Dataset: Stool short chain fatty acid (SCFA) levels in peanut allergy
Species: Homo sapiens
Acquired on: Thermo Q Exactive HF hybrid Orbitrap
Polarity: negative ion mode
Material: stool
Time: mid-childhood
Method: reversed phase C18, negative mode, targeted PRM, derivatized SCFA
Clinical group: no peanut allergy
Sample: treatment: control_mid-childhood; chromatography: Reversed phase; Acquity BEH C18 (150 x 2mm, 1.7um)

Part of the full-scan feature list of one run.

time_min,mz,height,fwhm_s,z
6.08,213.0373,6.0e3,9,-
6.08,237.9556,7.0e3,7,-
6.08,192.9701,6.1e3,2,-
6.08,208.9162,5.8e3,2,-
6.09,261.8920,1.3e4,44,-
6.09,426.8478,7.2e3,4,-
6.09,168.9476,6.7e3,2,-
6.09,244.9391,5.9e3,4,-
6.09,318.8746,8.7e3,59,-
6.09,164.0455,7.4e3,27,-
6.09,313.8802,6.8e3,18,-
6.09,198.9218,6.6e3,13,-
6.09,301.1290,6.2e3,3,-
6.09,244.9598,9.9e3,66,-
6.09,221.8418,6.0e3,3,-
6.09,333.9148,5.8e3,6,-
6.10,283.0643,1.8e4,54,-
6.10,334.0655,1.1e4,3,-
6.10,159.1015,7.2e3,62,-
6.10,153.9956,1.3e4,3,-
6.10,366.9303,7.4e3,6,-
6.10,424.9113,6.8e3,8,-
6.10,152.8825,6.7e3,8,-
6.10,168.9477,5.8e3,4,-
6.10,301.9407,5.8e3,1,-
6.11,252.8828,5.7e3,3,-
6.11,216.8885,6.1e3,5,-
6.12,174.9971,1.6e4,6,-
6.12,181.0164,1.0e4,4,-
6.12,460.8565,7.7e3,2,-
6.12,155.8730,7.2e3,17,-
6.12,314.8734,7.2e3,5,-
6.12,191.9305,6.3e3,5,-
6.12,218.8734,6.1e3,2,-
6.13,353.1464,2.2e4,3,-
6.13,166.0135,6.8e3,11,-
6.13,261.1341,1.3e4,22,-
6.13,159.8927,7.1e3,10,-
6.14,247.8897,8.2e3,51,-
6.14,329.1062,6.6e3,10,-
6.14,464.8688,6.6e3,2,-
6.14,209.9183,7.7e3,26,-
6.15,432.8650,6.7e3,8,-
6.15,188.8867,6.0e3,2,-
6.15,236.0672,8.8e3,5,-
6.15,287.9055,7.0e3,8,-
6.15,265.9102,5.8e3,9,-
6.16,181.9310,9.0e3,9,-
6.16,186.9113,6.3e3,3,-
6.16,426.8480,6.0e3,4,-
6.16,285.0978,5.9e3,6,-
6.16,362.8750,9.2e3,2,-
6.16,373.9048,7.7e3,6,-
6.16,272.8800,6.1e3,2,-
6.16,239.0920,9.2e3,40,-
6.16,201.1124,7.2e3,12,-
6.16,345.8639,6.7e3,6,-
6.16,250.9152,6.6e3,3,-
6.16,187.9409,5.8e3,10,-
6.17,421.0099,2.1e4,2,-
6.17,390.8741,8.6e3,27,-
6.17,388.8737,7.9e3,16,-
6.17,236.9359,6.2e3,7,-
6.17,168.9470,6.1e3,2,-
6.17,406.0913,8.9e3,2,-
6.17,269.0487,6.8e3,8,-
6.18,187.9105,6.1e3,1,-
6.19,241.1018,9.8e3,3,-
6.19,400.9090,8.3e3,20,-
6.19,217.0711,6.7e3,7,-
6.19,199.0017,6.2e3,4,-
6.19,215.0666,6.2e3,15,-
6.19,245.1026,1.5e4,55,-
6.20,209.0118,7.8e3,22,-
6.20,282.9495,6.6e3,11,-
6.20,204.9659,6.6e3,14,-
6.20,174.9961,1.6e4,7,-
6.20,238.0828,8.8e3,2,-
6.20,176.8996,8.6e3,30,-
6.20,183.9136,7.3e3,15,-
6.20,369.8607,7.1e3,13,-
6.20,261.0354,6.3e3,3,-
6.21,249.9045,1.9e4,167,-
6.21,347.0584,1.9e4,3,-
6.21,181.0155,1.1e4,9,-
6.21,263.1497,9.8e3,39,-
6.21,349.0554,8.9e3,2,-
6.21,157.8619,7.7e3,3,-
6.21,151.0389,7.1e3,14,-
6.21,222.9188,6.5e3,5,-
6.21,257.8188,2.0e4,43,-
6.21,160.9143,1.7e4,57,-
6.21,180.9291,1.2e4,22,-
6.21,295.0502,1.1e4,2,-
6.21,197.8071,1.0e4,13,-
6.21,176.8163,1.0e4,19,-
6.21,240.0444,9.7e3,3,-
6.21,173.0446,6.6e3,2,-
6.21,301.1290,6.1e3,3,-
6.22,255.8217,1.7e4,58,-
6.22,297.0799,7.7e3,23,-
6.22,470.8858,7.0e3,12,-
6.22,186.1126,7.1e3,3,-
6.22,287.9055,6.4e3,4,-
6.22,368.9190,6.2e3,9,-
6.22,373.9047,5.8e3,1,-
6.23,355.9561,1.2e4,3,-
6.23,201.0760,1.1e4,54,-
6.23,384.8746,6.8e3,12,-
6.23,166.0135,6.7e3,14,-
6.23,195.8101,5.9e3,6,-
6.23,353.9584,1.8e4,3,-
6.23,170.8322,1.2e4,61,-
6.23,272.0345,9.6e3,3,-
6.23,417.9248,7.6e3,2,-
6.23,306.8772,6.8e3,5,-
6.24,301.9054,6.3e3,1,-
6.24,198.9219,5.8e3,2,-
6.24,400.9093,6.9e3,2,-
6.24,318.9518,5.8e3,5,-
6.24,289.8900,5.8e3,5,-
6.25,291.1097,8.7e3,2,-
6.26,314.8734,6.4e3,17,-
6.26,187.9409,5.9e3,4,-
6.27,424.9112,6.1e3,4,-
6.27,174.9144,1.9e4,8,-
6.27,169.8326,1.0e4,60,-
6.27,168.9473,7.3e3,2,-
6.27,287.1134,6.7e3,3,-
6.27,186.9113,6.7e3,3,-
6.27,385.9386,6.3e3,8,-
6.28,166.9602,5.8e3,6,-
6.28,219.9495,5.7e3,3,-
6.28,172.8293,7.5e3,8,-
6.28,159.8927,6.9e3,8,-
6.29,302.0780,9.8e3,3,-
6.29,324.9422,6.2e3,20,-
6.30,284.1410,1.1e4,3,-
6.30,231.1233,9.9e3,32,-
6.30,222.9188,6.1e3,5,-
6.30,265.9102,6.1e3,13,-
6.30,186.1126,5.9e3,4,-
6.31,219.8448,8.6e3,34,-
6.31,384.8933,6.9e3,29,-
6.31,350.9234,6.6e3,7,-
6.31,295.8814,6.1e3,4,-
6.31,168.9475,5.9e3,2,-
6.31,464.8687,5.8e3,6,-
6.31,155.8730,7.4e3,5,-
6.31,373.1324,5.9e3,7,-
6.32,323.0550,7.4e3,2,-
6.32,345.8639,7.2e3,12,-
6.32,373.1688,6.7e3,16,-
6.32,173.0446,6.5e3,5,-
6.32,326.8792,6.2e3,8,-
6.32,322.8925,6.1e3,2,-
6.32,239.0532,1.9e4,62,-
6.32,343.1218,8.4e3,16,-
6.32,174.0843,7.8e3,27,-
6.32,285.0977,6.7e3,4,-
6.32,287.9054,6.5e3,2,-
6.32,273.9231,6.5e3,5,-
6.32,213.0374,6.4e3,10,-
6.32,356.9406,6.2e3,5,-
6.32,323.9001,5.8e3,2,-
6.33,267.8866,8.4e3,29,-
6.33,274.9600,6.9e3,28,-
6.33,217.0711,7.0e3,1,-
6.34,250.0465,1.0e4,3,-
6.34,172.0686,1.0e4,53,-
6.34,192.9702,7.0e3,4,-
6.34,198.9219,5.9e3,6,-
6.34,321.9422,7.1e3,1,-
6.34,261.0353,6.1e3,1,-
6.34,269.0487,5.9e3,3,-
6.35,231.8627,7.0e3,7,-
6.35,306.8772,6.6e3,7,-
6.35,157.0859,6.1e3,4,-
6.35,154.0135,7.5e3,4,-
6.36,174.9143,1.4e4,2,-
6.36,168.9475,7.2e3,3,-
6.36,163.9403,6.5e3,8,-
6.36,337.1152,8.4e3,2,-
6.36,366.9304,6.7e3,11,-
6.36,312.8754,6.6e3,7,-
6.36,369.8606,5.9e3,4,-
6.37,266.0780,1.3e4,4,-
6.37,301.1290,7.1e3,4,-
6.37,317.9217,6.0e3,2,-
6.37,199.0016,5.9e3,5,-
6.37,237.9556,7.6e3,10,-
6.37,279.9544,7.2e3,5,-
6.37,384.8623,6.8e3,9,-
6.37,444.8908,5.8e3,6,-
6.38,241.0687,1.2e4,37,-
6.38,189.8698,1.0e4,60,-
6.38,350.9234,6.7e3,3,-
6.38,333.9149,6.1e3,7,-
6.38,424.9113,6.0e3,6,-
6.38,403.8781,8.9e3,65,-
6.38,432.8650,6.4e3,3,-
6.38,373.9048,6.4e3,11,-
6.38,286.8613,6.3e3,5,-
6.38,438.8737,1.3e4,41,-
6.38,306.8584,5.8e3,5,-
6.39,219.9495,6.4e3,9,-
6.39,191.9305,6.3e3,7,-
6.40,426.8480,6.4e3,6,-
6.40,201.1124,5.9e3,2,-
6.41,291.8744,6.1e3,3,-
6.41,324.9423,8.0e3,16,-
6.41,168.8352,7.3e3,24,-
6.41,226.1100,6.2e3,3,-
6.41,216.8886,6.0e3,1,-
6.42,282.9361,1.3e4,156,-
6.42,313.8802,8.6e3,7,-
6.42,259.9091,6.0e3,20,-
6.42,470.8858,6.6e3,2,-
6.42,207.9753,6.3e3,6,-
6.42,192.9702,6.1e3,3,-
6.42,322.8927,5.8e3,5,-
6.42,318.9518,7.2e3,2,-
6.42,201.1124,6.5e3,5,-
6.42,188.8867,6.2e3,12,-
6.42,185.9152,6.1e3,3,-
6.42,250.9152,5.9e3,6,-
6.43,199.0967,2.1e4,52,-
6.43,180.9296,1.0e4,8,-
6.43,158.8918,6.8e3,7,-
6.43,151.0389,6.5e3,11,-
6.43,433.8364,5.8e3,10,-
6.43,326.8792,5.8e3,6,-
6.43,389.8913,9.6e3,64,-
6.43,269.0851,8.6e3,30,-
6.43,299.1133,8.1e3,41,-
6.43,198.9219,7.2e3,21,-
6.43,196.9211,6.6e3,4,-
6.43,287.9055,6.6e3,25,-
6.43,187.9105,5.9e3,2,-
6.44,165.8933,1.0e4,63,-
6.44,237.8971,7.6e3,42,-
6.44,292.0574,2.3e4,3,-
6.45,286.0834,8.5e3,14,-
6.45,387.8759,7.2e3,13,-
6.45,168.9475,7.1e3,7,-
6.45,175.0601,7.0e3,5,-
6.45,222.9189,6.4e3,5,-
6.45,173.0446,5.8e3,5,-
6.45,172.8293,7.1e3,12,-
6.46,174.9143,1.6e4,8,-
6.46,152.8825,7.0e3,6,-
6.47,400.9091,7.8e3,21,-
6.47,242.8740,7.4e3,11,-
6.47,268.9204,6.7e3,11,-
6.47,167.8356,1.1e4,61,-
6.47,181.9310,7.0e3,30,-
6.48,235.9900,8.4e3,46,-
6.48,237.9556,7.8e3,9,-
6.48,327.0581,7.3e3,2,-
6.48,369.8607,6.1e3,5,-
6.49,168.9476,7.9e3,2,-
6.49,197.9223,7.0e3,11,-
6.50,452.8716,6.0e3,6,-
6.50,303.1094,7.8e3,2,-
6.50,385.9386,7.4e3,7,-
6.50,317.9217,7.0e3,8,-
6.50,291.8743,6.6e3,6,-
6.50,417.9248,6.2e3,7,-
6.50,323.9001,5.7e3,5,-
6.51,299.0955,7.8e3,28,-
6.51,366.9304,7.0e3,8,-
6.51,387.1482,6.8e3,4,-
6.51,373.1324,5.7e3,18,-
6.51,168.9478,7.1e3,5,-
6.51,166.0135,5.9e3,6,-
6.51,459.8840,5.8e3,2,-
6.52,252.0986,1.3e4,4,-
6.52,307.0619,7.5e3,15,-
6.52,197.8071,6.9e3,14,-
6.52,278.9372,5.8e3,3,-
6.52,233.9176,5.8e3,2,-
6.52,371.1531,7.2e3,8,-
6.52,204.9659,7.2e3,16,-
6.52,295.8814,6.6e3,11,-
6.52,356.9405,6.0e3,5,-
6.53,200.9973,7.2e3,3,-
6.53,437.8481,7.1e3,7,-
6.53,430.9279,6.8e3,10,-
6.54,354.1053,8.3e3,3,-
6.54,238.8705,7.0e3,12,-
6.54,350.9233,7.0e3,10,-
6.55,213.0374,6.4e3,11,-
6.56,278.0779,6.7e3,1,-
6.56,174.9963,1.8e4,22,-
6.56,155.8730,7.0e3,2,-
6.56,325.1290,6.9e3,10,-
6.56,336.0405,6.9e3,2,-
6.56,373.9048,6.3e3,5,-
6.56,163.0390,6.1e3,13,-
6.56,217.0711,6.0e3,2,-
6.56,197.9223,7.0e3,16,-
6.56,326.8793,6.2e3,5,-
6.57,390.8742,7.4e3,24,-
6.57,159.9641,6.1e3,2,-
6.57,176.8997,6.0e3,4,-
6.58,426.8480,7.5e3,6,-
6.58,470.8857,6.0e3,3,-
6.58,155.1430,7.9e3,44,-
6.58,369.8607,6.5e3,6,-
6.59,183.9136,8.0e3,31,-
6.59,352.9118,7.9e3,46,-
6.59,187.9409,6.9e3,16,-
6.59,295.8813,6.6e3,3,-
6.59,432.8649,6.4e3,3,-
6.59,333.9148,6.1e3,3,-
6.59,151.0389,7.4e3,9,-
6.59,386.8620,6.0e3,3,-
6.59,152.8825,5.8e3,3,-
6.60,212.0194,2.4e4,60,-
6.60,279.9543,6.7e3,23,-
6.60,172.8292,6.0e3,6,-
6.60,181.0156,1.1e4,22,-
6.60,266.9942,7.7e3,29,-
6.61,154.0135,6.4e3,4,-
6.61,259.8159,5.9e3,3,-
6.61,433.8364,5.8e3,8,-
6.62,172.8669,7.2e3,18,-
6.62,204.8920,6.0e3,12,-
6.62,200.9973,5.8e3,5,-
6.62,352.0703,9.5e3,3,-
6.62,175.0601,6.9e3,14,-
6.63,379.0892,1.4e4,3,-
6.63,163.9403,7.8e3,13,-
6.63,222.9189,7.0e3,14,-
6.63,280.0936,6.9e3,3,-
6.63,200.0096,5.9e3,3,-
6.63,226.9001,5.7e3,3,-
6.64,188.1000,1.9e4,27,-
6.64,366.9303,6.3e3,7,-
6.64,299.9342,7.3e3,2,-
6.64,166.0135,6.3e3,15,-
6.64,196.9210,6.1e3,7,-
6.64,271.0498,6.0e3,3,-
6.65,309.9631,1.2e4,3,-
6.65,211.0456,1.0e4,3,-
6.65,219.9494,6.3e3,9,-
6.65,375.8434,6.3e3,2,-
6.66,282.9495,6.7e3,9,-
6.66,345.8639,6.3e3,8,-
6.66,432.8649,6.1e3,13,-
6.66,252.0985,1.4e4,4,-
6.66,220.9233,6.4e3,5,-
6.66,430.9280,6.0e3,5,-
6.67,180.9293,1.0e4,21,-
6.67,352.8731,7.7e3,11,-
6.67,273.1342,7.6e3,38,-
6.67,255.0849,6.0e3,3,-
6.67,174.9137,1.8e4,19,-
6.67,176.8163,7.2e3,25,-
6.67,271.0644,7.1e3,4,-
6.68,449.2266,1.6e4,3,-
6.68,259.1184,8.0e3,10,-
6.68,422.2077,6.4e3,2,-
6.69,432.2362,8.8e3,2,-
6.69,386.2309,6.9e3,1,-
6.69,356.9405,6.5e3,2,-
6.69,226.1100,5.9e3,9,-
6.69,385.2231,7.0e3,2,-
6.69,251.9015,5.9e3,4,-
6.69,152.8825,6.3e3,5,-
6.69,373.9048,5.9e3,5,-
6.70,234.0516,9.8e3,3,-
6.70,249.0318,8.7e3,9,-
6.70,209.0118,8.5e3,18,-
6.70,168.9478,6.6e3,7,-
6.70,326.8793,6.2e3,3,-
6.70,424.9113,6.6e3,17,-
6.70,186.1126,6.0e3,8,-
6.70,200.9973,5.8e3,2,-
6.71,366.9304,6.8e3,9,-
6.72,238.0464,9.2e3,3,-
6.72,168.9477,6.8e3,3,-
6.72,426.8479,6.0e3,3,-
6.72,306.8583,6.1e3,2,-
6.73,176.8831,7.1e3,3,-
6.73,150.8855,5.7e3,6,-
6.73,185.9152,6.5e3,5,-
6.73,159.9641,6.4e3,7,-
6.73,384.8746,6.4e3,6,-
6.73,172.8292,6.2e3,4,-
6.73,373.1688,5.8e3,3,-
6.74,387.1482,7.5e3,16,-
6.74,265.9102,7.0e3,11,-
6.74,155.8730,6.3e3,9,-
6.74,190.9464,6.4e3,9,-
6.75,154.0134,1.8e4,4,-
6.75,369.8607,6.1e3,3,-
6.75,308.9117,6.0e3,2,-
6.75,187.0134,6.6e3,5,-
6.75,343.8933,6.4e3,11,-
